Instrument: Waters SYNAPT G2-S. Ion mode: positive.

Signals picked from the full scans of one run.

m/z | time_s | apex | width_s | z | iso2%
475.294 | 1753 | 8.9e2 | 7 | - | -
253.178 | 1753 | 6.6e2 | 38 | - | -
217.158 | 1753 | 6.4e2 | 24 | - | -
792.082 | 1753 | 6.1e2 | 5 | - | -
97.065 | 1753 | 6.0e2 | 48 | - | -
602.351 | 1753 | 5.9e2 | 9 | - | -
395.238 | 1753 | 5.0e2 | 18 | - | -
217.122 | 1753 | 4.9e2 | 29 | - | -
369.223 | 1753 | 4.6e2 | 10 | - | -
269.098 | 1753 | 4.6e2 | 30 | - | -
393.261 | 1753 | 4.4e2 | 21 | - | -
335.183 | 1753 | 4.1e2 | 9 | - | -
583.306 | 1753 | 4.0e2 | 4 | - | -
461.180 | 1753 | 3.9e2 | 16 | - | -
125.060 | 1753 | 3.8e2 | 34 | - | -
332.183 | 1754 | 9.1e2 | 6 | - | -
339.251 | 1754 | 9.0e2 | 15 | - | -
522.663 | 1754 | 6.9e2 | 25 | - | -
367.244 | 1754 | 5.2e2 | 23 | - | -
311.183 | 1754 | 4.9e2 | 8 | - | -
237.221 | 1754 | 4.4e2 | 15 | - | -
637.343 | 1754 | 4.4e2 | 20 | - | -
339.285 | 1754 | 3.3e2 | 12 | - | -
397.042 | 1755 | 9.7e2 | 33 | - | -
576.335 | 1755 | 8.9e2 | 9 | - | -
243.083 | 1755 | 8.3e2 | 9 | - | -
131.085 | 1755 | 8.2e2 | 20 | - | -
93.070 | 1755 | 7.7e2 | 29 | - | -
245.153 | 1755 | 7.2e2 | 14 | - | -
175.112 | 1755 | 7.1e2 | 25 | - | -
317.169 | 1755 | 7.0e2 | 6 | - | -
265.215 | 1755 | 6.8e2 | 30 | - | -
115.054 | 1755 | 5.9e2 | 10 | - | -
137.060 | 1755 | 5.8e2 | 27 | - | -
283.174 | 1755 | 3.7e2 | 22 | - | -
299.161 | 1756 | 9.6e2 | 12 | - | -
337.235 | 1756 | 7.1e2 | 50 | - | -
371.236 | 1756 | 7.0e2 | 13 | - | -
279.196 | 1756 | 6.5e2 | 14 | - | -
83.085 | 1756 | 6.1e2 | 38 | - | -
285.205 | 1756 | 5.4e2 | 10 | - | -
238.144 | 1756 | 4.3e2 | 12 | - | -
273.184 | 1756 | 3.7e2 | 61 | - | -
391.244 | 1756 | 3.7e2 | 17 | - | -
638.481 | 1759 | 8.5e2 | 30 | - | -
339.214 | 1759 | 8.0e2 | 14 | - | -
453.212 | 1759 | 7.3e2 | 14 | - | -
309.278 | 1759 | 6.8e2 | 36 | - | -
201.164 | 1759 | 5.8e2 | 50 | - | -
223.131 | 1759 | 5.1e2 | 25 | - | -
528.656 | 1759 | 5.1e2 | 9 | - | -
369.058 | 1759 | 4.4e2 | 24 | - | -
183.101 | 1759 | 4.3e2 | 36 | - | -
133.028 | 1759 | 4.2e2 | 10 | - | -
413.260 | 1759 | 3.3e2 | 11 | - | -
251.046 | 1762 | 8.8e2 | 33 | - | -
657.333 | 1762 | 7.6e2 | 10 | - | -
137.132 | 1762 | 7.4e2 | 32 | - | -
415.232 | 1762 | 6.1e2 | 11 | - | -
275.200 | 1762 | 5.9e2 | 41 | - | -
141.091 | 1762 | 5.6e2 | 42 | - | -
471.289 | 1762 | 4.4e2 | 22 | - | -
95.049 | 1762 | 4.2e2 | 13 | - | -
555.312 | 1762 | 4.0e2 | 12 | - | -
67.054 | 1762 | 3.9e2 | 23 | - | -
199.149 | 1762 | 3.6e2 | 29 | - | -
319.225 | 1762 | 3.3e2 | 30 | - | -
309.207 | 1764 | 9.6e2 | 20 | - | -
471.174 | 1764 | 7.2e2 | 16 | - | -
179.143 | 1764 | 6.5e2 | 54 | - | -
355.076 | 1764 | 5.6e2 | 10 | - | -
254.210 | 1764 | 4.4e2 | 11 | - | -
353.190 | 1764 | 4.3e2 | 11 | - | -
488.131 | 1764 | 4.3e2 | 20 | - | -
303.232 | 1764 | 4.2e2 | 19 | - | -
770.558 | 1764 | 3.9e2 | 24 | - | -
493.163 | 1764 | 3.8e2 | 22 | - | -
919.410 | 1764 | 3.8e2 | 7 | - | -
287.162 | 1764 | 3.6e2 | 22 | - | -
579.312 | 1766 | 9.6e2 | 12 | - | -
955.351 | 1766 | 8.5e2 | 11 | - | -
682.506 | 1766 | 8.2e2 | 39 | 1 | -
291.193 | 1766 | 7.7e2 | 25 | - | -
347.073 | 1766 | 7.4e2 | 16 | - | -
263.199 | 1766 | 6.9e2 | 17 | - | -
349.073 | 1766 | 6.8e2 | 20 | - | -
490.205 | 1766 | 4.9e2 | 9 | - | -
423.139 | 1766 | 4.8e2 | 7 | - | -
727.536 | 1766 | 4.6e2 | 21 | - | -
77.039 | 1766 | 4.2e2 | 16 | - | -
577.426 | 1766 | 6.0e2 | 26 | - | -
397.223 | 1766 | 5.6e2 | 24 | - | -
197.117 | 1766 | 5.2e2 | 22 | - | -
337.199 | 1766 | 5.1e2 | 20 | - | -
215.127 | 1766 | 5.0e2 | 19 | - | -
357.208 | 1766 | 5.0e2 | 9 | - | -
469.164 | 1768 | 8.7e2 | 25 | - | -
443.207 | 1768 | 7.4e2 | 30 | - | -
171.118 | 1768 | 7.1e2 | 30 | - | -
281.247 | 1768 | 6.2e2 | 64 | - | -
593.333 | 1768 | 6.0e2 | 44 | - | -
897.419 | 1768 | 5.8e2 | 16 | - | -
471.182 | 1768 | 5.3e2 | 21 | - | -
335.218 | 1768 | 4.9e2 | 74 | - | -
150.027 | 1768 | 4.2e2 | 19 | - | -
401.236 | 1768 | 3.5e2 | 22 | - | -
161.072 | 1768 | 3.4e2 | 14 | - | -
643.433 | 1768 | 3.3e2 | 10 | - | -
488.205 | 1770 | 9.4e2 | 25 | - | -
443.203 | 1770 | 9.2e2 | 14 | - | -
513.129 | 1770 | 8.9e2 | 16 | - | -
164.042 | 1770 | 8.6e2 | 12 | - | -
85.065 | 1770 | 7.6e2 | 21 | - | -
726.529 | 1770 | 5.8e2 | 37 | - | -
269.211 | 1770 | 5.8e2 | 14 | - | -
935.377 | 1770 | 3.8e2 | 14 | - | -
328.140 | 1774 | 9.4e2 | 14 | - | -
511.191 | 1774 | 9.2e2 | 12 | - | -
297.278 | 1774 | 9.0e2 | 36 | - | -
97.101 | 1774 | 5.2e2 | 63 | - | -
377.227 | 1774 | 4.6e2 | 47 | - | -
306.219 | 1774 | 3.7e2 | 28 | - | -
181.159 | 1776 | 8.5e2 | 22 | - | -
169.086 | 1776 | 7.9e2 | 14 | - | -
284.293 | 1776 | 5.2e2 | 53 | - | -
512.631 | 1776 | 4.7e2 | 18 | - | -
423.237 | 1776 | 4.6e2 | 29 | - | -
526.428 | 1776 | 4.6e2 | 14 | - | -
243.175 | 1778 | 9.4e2 | 10 | - | -
477.173 | 1778 | 7.6e2 | 14 | - | -
151.097 | 1778 | 6.5e2 | 21 | - | -
357.215 | 1778 | 4.3e2 | 18 | - | -
259.168 | 1778 | 4.2e2 | 36 | - | -
281.051 | 1780 | 9.1e2 | 19 | - | -
255.232 | 1780 | 8.5e2 | 11 | - | -
482.403 | 1782 | 5.4e2 | 54 | - | -
220.972 | 1782 | 5.3e2 | 35 | - | -
421.351 | 1782 | 5.1e2 | 14 | - | -
241.179 | 1782 | 4.5e2 | 19 | - | -
182.961 | 1782 | 4.2e2 | 74 | - | -
528.650 | 1784 | 9.1e2 | 14 | - | -
217.195 | 1784 | 5.3e2 | 45 | - | -
294.240 | 1784 | 4.8e2 | 16 | - | -
369.346 | 1787 | 6.9e2 | 27 | - | -
307.225 | 1787 | 5.8e2 | 78 | - | -
309.240 | 1787 | 5.7e2 | 25 | - | -
239.200 | 1787 | 5.5e2 | 20 | - | -
321.240 | 1787 | 5.0e2 | 55 | - | -
139.111 | 1787 | 5.0e2 | 17 | - | -
221.189 | 1787 | 4.8e2 | 36 | - | -
688.481 | 1787 | 3.5e2 | 17 | - | -
611.177 | 1789 | 9.5e2 | 34 | - | -
383.327 | 1789 | 8.0e2 | 19 | - | -
337.269 | 1789 | 7.0e2 | 23 | - | -
239.149 | 1789 | 5.1e2 | 14 | - | -
287.237 | 1789 | 4.5e2 | 23 | - | -
1054.301 | 1789 | 4.5e2 | 33 | - | -
534.648 | 1789 | 3.7e2 | 23 | - | -
240.728 | 1791 | 7.5e2 | 13 | - | -
348.326 | 1791 | 7.4e2 | 11 | - | -
1078.305 | 1791 | 4.3e2 | 20 | - | -
307.245 | 1791 | 4.0e2 | 14 | - | -
265.216 | 1793 | 6.2e2 | 23 | - | -
225.184 | 1793 | 4.1e2 | 32 | - | -
307.260 | 1793 | 3.4e2 | 25 | - | -
427.280 | 1795 | 7.1e2 | 27 | - | -
529.668 | 1795 | 6.1e2 | 39 | - | -
367.245 | 1795 | 5.3e2 | 17 | - | -
371.325 | 1795 | 4.2e2 | 18 | - | -
355.262 | 1795 | 4.2e2 | 16 | - | -
469.312 | 1795 | 4.2e2 | 30 | - | -
247.205 | 1795 | 3.9e2 | 14 | - | -
143.086 | 1795 | 3.4e2 | 16 | - | -
115.054 | 1795 | 3.3e2 | 33 | - | -
251.162 | 1799 | 9.7e2 | 16 | - | -
163.148 | 1799 | 9.2e2 | 27 | - | -
686.205 | 1799 | 8.6e2 | 16 | - | -
261.221 | 1799 | 6.9e2 | 16 | - | -
413.263 | 1799 | 6.7e2 | 40 | - | -
286.310 | 1799 | 6.5e2 | 40 | - | -
171.150 | 1799 | 4.8e2 | 21 | - | -
349.271 | 1799 | 4.1e2 | 34 | - | -
218.157 | 1799 | 4.1e2 | 18 | - | -
127.148 | 1799 | 4.0e2 | 14 | - | -
235.204 | 1799 | 3.8e2 | 34 | - | -
223.204 | 1799 | 3.7e2 | 31 | - | -
550.643 | 1799 | 3.6e2 | 19 | - | -
117.070 | 1799 | 3.3e2 | 25 | - | -
556.403 | 1799 | 3.2e2 | 10 | - | -
177.127 | 1800 | 8.7e2 | 12 | - | -
297.241 | 1800 | 7.6e2 | 14 | - | -
151.148 | 1800 | 6.2e2 | 29 | - | -
118.086 | 1800 | 5.6e2 | 62 | - | -
383.308 | 1800 | 5.5e2 | 23 | - | -
275.199 | 1800 | 4.8e2 | 54 | - | -
303.230 | 1800 | 3.7e2 | 25 | - | -
195.102 | 1800 | 3.7e2 | 16 | - | -
734.547 | 1801 | 8.5e2 | 6 | - | -
217.105 | 1801 | 6.2e2 | 54 | - | -
291.230 | 1801 | 5.9e2 | 13 | - | -
221.153 | 1801 | 4.6e2 | 20 | - | -
411.309 | 1801 | 4.1e2 | 14 | - | -
323.220 | 1801 | 3.4e2 | 12 | - | -
242.210 | 1801 | 3.4e2 | 9 | - | -
686.187 | 1803 | 5.1e2 | 23 | - | -
526.137 | 1803 | 4.6e2 | 16 | - | -
539.155 | 1803 | 4.4e2 | 22 | - | -
510.433 | 1805 | 9.5e2 | 9 | - | -
528.659 | 1805 | 8.7e2 | 83 | - | -
199.169 | 1805 | 7.6e2 | 15 | - | -
1054.304 | 1805 | 6.4e2 | 21 | - | -
79.054 | 1805 | 5.8e2 | 9 | - | -
337.274 | 1805 | 5.4e2 | 15 | - | -
537.162 | 1805 | 5.0e2 | 32 | - | -
235.206 | 1805 | 3.9e2 | 15 | - | -
1028.293 | 1807 | 7.8e2 | 15 | - | -
279.093 | 1807 | 5.9e2 | 40 | - | -
372.065 | 1807 | 5.4e2 | 40 | - | -
323.256 | 1807 | 5.1e2 | 48 | - | -
530.171 | 1807 | 5.0e2 | 35 | - | -
550.646 | 1807 | 4.9e2 | 29 | - | -
1002.273 | 1807 | 4.5e2 | 46 | - | -
523.665 | 1807 | 3.8e2 | 19 | - | -
268.298 | 1807 | 3.5e2 | 13 | - | -
816.693 | 1807 | 3.4e2 | 29 | - | -
465.378 | 1809 | 9.4e2 | 15 | - | -
147.094 | 1809 | 9.1e2 | 11 | - | -
311.254 | 1809 | 8.5e2 | 27 | - | -
554.458 | 1809 | 7.4e2 | 15 | - | -
471.285 | 1809 | 7.1e2 | 36 | - | -
298.276 | 1809 | 5.6e2 | 15 | - | -
305.244 | 1809 | 5.2e2 | 20 | - | -
384.331 | 1809 | 5.1e2 | 15 | - | -
295.188 | 1809 | 4.8e2 | 21 | - | -
613.183 | 1809 | 4.3e2 | 31 | - | -
178.144 | 1809 | 4.2e2 | 29 | - | -
370.355 | 1809 | 4.2e2 | 25 | - | -
355.279 | 1809 | 4.0e2 | 9 | - | -
356.070 | 1809 | 3.9e2 | 17 | - | -
405.296 | 1809 | 3.4e2 | 15 | - | -
278.247 | 1809 | 3.2e2 | 23 | - | -
191.142 | 1809 | 3.2e2 | 21 | - | -
298.044 | 1812 | 6.7e2 | 17 | - | -
195.122 | 1812 | 5.5e2 | 13 | - | -
296.260 | 1812 | 5.4e2 | 21 | - | -
1030.304 | 1812 | 4.9e2 | 33 | - | -
183.174 | 1812 | 4.6e2 | 13 | - | -
157.101 | 1812 | 4.5e2 | 26 | - | -
974.243 | 1812 | 4.1e2 | 27 | - | -
165.070 | 1812 | 3.6e2 | 25 | - | -
598.486 | 1814 | 7.3e2 | 11 | - | -
793.079 | 1814 | 5.3e2 | 66 | - | -
215.178 | 1814 | 4.4e2 | 15 | - | -
429.240 | 1814 | 3.6e2 | 19 | - | -
526.646 | 1816 | 8.2e2 | 26 | - | -
498.612 | 1816 | 7.1e2 | 13 | - | -
293.173 | 1818 | 7.6e2 | 16 | - | -
412.449 | 1818 | 7.5e2 | 12 | - | -
397.255 | 1818 | 3.2e2 | 15 | - | -
261.126 | 1820 | 8.5e2 | 12 | - | -
347.073 | 1820 | 5.0e2 | 15 | - | -
205.195 | 1820 | 4.8e2 | 70 | - | -
724.517 | 1826 | 6.4e2 | 22 | - | -
311.294 | 1826 | 4.5e2 | 23 | - | -
125.132 | 1826 | 3.6e2 | 21 | - | -
357.069 | 1826 | 3.4e2 | 23 | - | -
312.325 | 1828 | 9.0e2 | 25 | - | -
355.283 | 1828 | 8.3e2 | 10 | - | -
203.179 | 1828 | 5.8e2 | 97 | - | -
261.221 | 1828 | 5.0e2 | 22 | - | -
297.241 | 1828 | 4.7e2 | 23 | - | -
445.080 | 1828 | 4.3e2 | 34 | - | -
163.112 | 1828 | 3.5e2 | 16 | - | -
121.029 | 1828 | 3.2e2 | 16 | - | -
325.272 | 1830 | 7.2e2 | 40 | - | -
955.563 | 1830 | 6.0e2 | 8 | - | -
500.350 | 1830 | 5.5e2 | 14 | - | -
680.490 | 1830 | 5.3e2 | 34 | - | -
309.277 | 1830 | 4.9e2 | 27 | - | -
235.205 | 1830 | 4.3e2 | 36 | - | -
251.198 | 1830 | 3.9e2 | 27 | - | -
89.060 | 1832 | 8.6e2 | 18 | - | -
280.266 | 1832 | 7.8e2 | 22 | - | -
397.292 | 1832 | 6.3e2 | 14 | - | -
199.168 | 1832 | 5.2e2 | 14 | - | -
185.118 | 1832 | 4.9e2 | 12 | - | -
319.222 | 1832 | 4.1e2 | 12 | - | -
241.215 | 1832 | 3.9e2 | 14 | - | -
97.969 | 1832 | 3.2e2 | 36 | - | -
209.190 | 1834 | 8.3e2 | 25 | - | -
226.216 | 1834 | 4.2e2 | 14 | - | -
456.314 | 1836 | 5.5e2 | 133 | - | -
469.355 | 1836 | 3.7e2 | 14 | - | -
445.257 | 1839 | 9.4e2 | 14 | - | -
283.173 | 1839 | 8.4e2 | 20 | - | -
385.254 | 1839 | 7.3e2 | 9 | - | -
177.111 | 1839 | 4.9e2 | 20 | - | -
257.247 | 1839 | 4.7e2 | 12 | - | -
279.093 | 1841 | 5.2e2 | 38 | - | -
613.177 | 1843 | 8.0e2 | 80 | - | -
539.148 | 1843 | 6.4e2 | 15 | - | -
816.695 | 1843 | 6.3e2 | 16 | - | -
459.272 | 1843 | 5.4e2 | 21 | - | -
401.233 | 1843 | 5.3e2 | 29 | - | -
251.237 | 1843 | 4.6e2 | 25 | - | -
68.982 | 1843 | 3.2e2 | 18 | - | -
516.149 | 1845 | 8.1e2 | 12 | - | -
420.318 | 1845 | 6.7e2 | 61 | - | -
223.205 | 1845 | 6.1e2 | 36 | - | -
171.150 | 1845 | 4.0e2 | 50 | - | -
533.648 | 1845 | 3.8e2 | 11 | - | -
529.672 | 1847 | 9.5e2 | 31 | - | -
383.309 | 1847 | 5.9e2 | 17 | - | -
305.245 | 1847 | 4.6e2 | 50 | - | -
276.168 | 1847 | 3.4e2 | 9 | - | -
253.143 | 1851 | 6.1e2 | 44 | - | -
371.100 | 1851 | 4.6e2 | 61 | - | -
151.148 | 1851 | 4.1e2 | 44 | - | -
535.642 | 1851 | 4.0e2 | 13 | - | -
253.215 | 1853 | 7.4e2 | 17 | - | -
650.440 | 1853 | 5.7e2 | 8 | - | -
399.252 | 1853 | 4.9e2 | 10 | - | -
137.132 | 1853 | 4.8e2 | 65 | - | -
523.159 | 1853 | 4.1e2 | 15 | - | -
612.170 | 1854 | 6.4e2 | 15 | - | -
175.112 | 1854 | 5.0e2 | 8 | - | -
537.163 | 1854 | 4.4e2 | 65 | - | -
214.917 | 1854 | 4.1e2 | 29 | - | -
551.431 | 1854 | 3.2e2 | 27 | - | -
357.011 | 1855 | 9.1e2 | 99 | - | -
550.641 | 1855 | 7.6e2 | 23 | - | -
368.425 | 1855 | 7.2e2 | 18 | - | -
151.096 | 1855 | 7.1e2 | 19 | - | -
356.067 | 1855 | 5.9e2 | 48 | - | -
93.070 | 1855 | 5.6e2 | 69 | - | -
239.236 | 1855 | 4.6e2 | 31 | - | -
614.444 | 1855 | 4.3e2 | 6 | - | -
217.196 | 1855 | 4.2e2 | 23 | - | -
191.106 | 1855 | 4.1e2 | 19 | - | -
257.189 | 1855 | 4.0e2 | 16 | - | -
178.144 | 1855 | 3.9e2 | 30 | - | -
297.278 | 1857 | 9.2e2 | 15 | - | -
458.274 | 1857 | 8.2e2 | 29 | - | -
337.269 | 1857 | 8.1e2 | 16 | - | -
399.272 | 1857 | 6.8e2 | 6 | - | -
516.650 | 1857 | 6.6e2 | 29 | - | -
670.592 | 1857 | 3.6e2 | 23 | - | -
270.279 | 1859 | 9.2e2 | 13 | - | -
277.215 | 1859 | 7.6e2 | 20 | - | -
648.427 | 1859 | 6.1e2 | 11 | - | -
219.210 | 1859 | 5.8e2 | 45 | - | -
1028.283 | 1859 | 5.1e2 | 33 | - | -
533.524 | 1859 | 4.0e2 | 36 | - | -
150.112 | 1859 | 3.6e2 | 27 | - | -
209.153 | 1859 | 3.6e2 | 29 | - | -
526.643 | 1861 | 9.5e2 | 32 | - | -
361.249 | 1861 | 9.2e2 | 13 | - | -
816.704 | 1861 | 7.7e2 | 29 | - | -
550.427 | 1861 | 7.5e2 | 111 | - | -
384.332 | 1861 | 6.7e2 | 72 | - | -
407.335 | 1861 | 6.7e2 | 29 | - | -
1054.305 | 1861 | 6.2e2 | 60 | - | -
540.663 | 1861 | 5.2e2 | 14 | - | -
309.241 | 1861 | 4.8e2 | 9 | - | -
267.267 | 1861 | 4.7e2 | 36 | - | -
219.174 | 1861 | 4.5e2 | 15 | - | -
269.247 | 1861 | 4.4e2 | 29 | - | -
934.627 | 1861 | 4.2e2 | 25 | - | -
307.262 | 1864 | 8.1e2 | 13 | - | -
370.354 | 1864 | 6.1e2 | 15 | - | -
344.297 | 1864 | 5.4e2 | 20 | - | -
1029.299 | 1864 | 4.2e2 | 30 | - | -
185.117 | 1864 | 4.1e2 | 40 | - | -
395.201 | 1864 | 4.0e2 | 18 | - | -
443.304 | 1864 | 3.6e2 | 42 | - | -
472.289 | 1864 | 3.3e2 | 28 | - | -
687.195 | 1866 | 9.0e2 | 31 | - | -
445.265 | 1866 | 6.5e2 | 27 | - | -
363.309 | 1866 | 6.4e2 | 15 | - | -
935.645 | 1866 | 5.8e2 | 29 | - | -
302.289 | 1866 | 4.5e2 | 29 | - | -
431.029 | 1866 | 3.6e2 | 45 | - | -
1002.273 | 1868 | 9.7e2 | 19 | - | -
371.290 | 1868 | 6.7e2 | 25 | - | -
617.422 | 1868 | 5.6e2 | 17 | - | -
177.164 | 1868 | 5.3e2 | 65 | - | -
467.311 | 1868 | 4.0e2 | 13 | - | -
350.258 | 1868 | 4.0e2 | 12 | - | -
121.065 | 1870 | 8.4e2 | 14 | - | -
313.039 | 1870 | 5.1e2 | 71 | - | -
77.039 | 1870 | 5.0e2 | 12 | - | -
515.546 | 1870 | 4.5e2 | 18 | - | -
291.231 | 1870 | 4.4e2 | 35 | - | -
398.043 | 1870 | 3.4e2 | 19 | - | -
388.040 | 1870 | 3.4e2 | 17 | - | -
523.298 | 1872 | 9.3e2 | 6 | - | -
463.302 | 1872 | 8.9e2 | 6 | - | -
414.322 | 1872 | 6.9e2 | 9 | - | -
105.033 | 1872 | 6.7e2 | 42 | - | -
516.657 | 1872 | 6.6e2 | 34 | - | -
